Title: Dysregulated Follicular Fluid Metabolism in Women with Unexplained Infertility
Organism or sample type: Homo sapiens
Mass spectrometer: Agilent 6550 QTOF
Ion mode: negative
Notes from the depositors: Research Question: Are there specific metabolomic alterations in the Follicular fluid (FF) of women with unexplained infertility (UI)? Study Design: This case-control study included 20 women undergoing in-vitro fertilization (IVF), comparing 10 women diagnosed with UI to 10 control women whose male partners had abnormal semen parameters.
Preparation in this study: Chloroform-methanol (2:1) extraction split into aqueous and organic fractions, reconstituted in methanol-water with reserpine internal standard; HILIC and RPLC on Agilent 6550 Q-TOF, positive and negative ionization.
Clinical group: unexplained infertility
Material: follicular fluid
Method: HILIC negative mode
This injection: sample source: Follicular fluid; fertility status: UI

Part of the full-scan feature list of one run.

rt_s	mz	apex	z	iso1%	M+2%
1132	450.095	5.8e2	-	-	-
1132	369.119	5.7e2	-	-	-
1132	296.052	5.2e2	-	-	-
1132	541.181	4.8e2	-	-	-
1133	829.008	7.5e2	-	-	-
1133	701.004	7.3e2	-	-	-
1133	783.013	7.2e2	-	-	-
1133	896.998	7.1e2	-	-	-
1133	375.099	7.1e2	-	-	-
1133	877.012	6.7e2	-	-	-
1133	907.009	6.7e2	-	-	-
1133	745.011	6.1e2	-	-	-
1133	608.998	6.1e2	-	-	-
1133	953.034	6.1e2	-	-	-
1133	564.999	5.1e2	-	-	-
1134	386.143	1.3e3	-	-	-
1134	327.197	1.3e3	-	-	-
1134	660.997	9.7e2	-	-	-
1134	596.984	7.6e2	-	-	-
1134	699.009	7.4e2	-	-	-
1134	765.005	7.1e2	-	-	-
1134	749.007	7.1e2	-	-	-
1134	825.015	6.8e2	-	-	-
1134	245.092	6.3e2	-	-	-
1134	328.034	5.2e2	-	-	-
1134	130.992	5.1e2	-	-	-
1135	415.051	9.6e2	-	-	-
1135	831.009	7.9e2	-	-	-
1135	887.009	7.6e2	-	-	-
1135	845.010	6.9e2	-	-	-
1135	905.016	6.8e2	-	-	-
1135	744.997	6.8e2	-	-	-
1135	593.001	6.6e2	-	-	-
1135	587.006	6.6e2	-	-	-
1135	544.204	5.9e2	-	-	-
1135	266.981	5.8e2	-	-	-
1137	234.000	1.4e3	-	-	-
1137	125.897	1.2e3	-	-	-
1137	558.195	9.5e2	-	-	-
1137	173.079	9.4e2	-	-	-
1137	360.129	9.0e2	-	-	-
1137	255.045	8.9e2	-	-	-
1137	449.167	8.4e2	-	-	-
1137	827.010	7.5e2	-	-	-
1137	727.010	7.3e2	-	-	-
1137	823.008	7.2e2	-	-	-
1137	667.004	7.2e2	-	-	-
1137	917.013	7.0e2	-	-	-
1137	710.992	7.0e2	-	-	-
1137	513.173	6.9e2	-	-	-
1137	595.001	6.2e2	-	-	-
1140	358.086	8.5e2	-	-	-
1140	754.999	8.2e2	-	-	-
1140	134.043	6.8e2	-	-	-
1140	342.019	6.0e2	-	-	-
1140	959.030	5.6e2	-	-	-
1140	585.239	5.2e2	-	-	-
1143	528.217	8.9e2	-	-	-
1143	801.006	8.2e2	-	-	-
1143	514.202	8.2e2	-	-	-
1143	698.999	7.9e2	-	-	-
1143	403.128	7.7e2	-	-	-
1143	999.011	6.5e2	-	-	-
1146	368.241	1.3e3	-	-	-
1146	717.011	9.6e2	-	-	-
1146	631.498	9.6e2	-	-	-
1146	735.005	8.5e2	-	-	-
1146	815.009	7.8e2	-	-	-
1146	728.999	7.7e2	-	-	-
1146	719.010	7.6e2	-	-	-
1146	783.005	7.2e2	-	-	-
1146	391.096	7.0e2	-	-	-
1146	897.019	6.6e2	-	-	-
1146	933.009	5.7e2	-	-	-
1147	401.127	1.2e3	-	-	-
1147	675.006	7.9e2	-	-	-
1147	807.007	7.2e2	-	-	-
1147	759.001	7.1e2	-	-	-
1147	626.980	7.0e2	-	-	-
1147	875.025	6.3e2	-	-	-
1147	915.031	6.1e2	-	-	-
1147	919.025	5.7e2	-	-	-
1147	923.026	5.6e2	-	-	-
1147	155.862	4.7e2	-	-	-
1149	731.012	9.8e2	-	-	-
1149	751.010	7.9e2	-	-	-
1149	837.005	7.4e2	-	-	-
1149	635.013	7.2e2	-	-	-
1149	805.006	6.7e2	-	-	-
1149	304.057	6.5e2	-	-	-
1149	847.637	5.3e2	-	-	-
1152	473.166	1.1e3	-	-	-
1152	689.004	8.8e2	-	-	-
1152	193.051	7.7e2	-	-	-
1152	445.170	7.2e2	-	-	-
1152	323.069	6.7e2	-	-	-
1152	797.017	6.7e2	-	-	-
1152	991.018	6.4e2	-	-	-
1152	586.994	6.3e2	-	-	-
1152	669.448	6.2e2	-	-	-
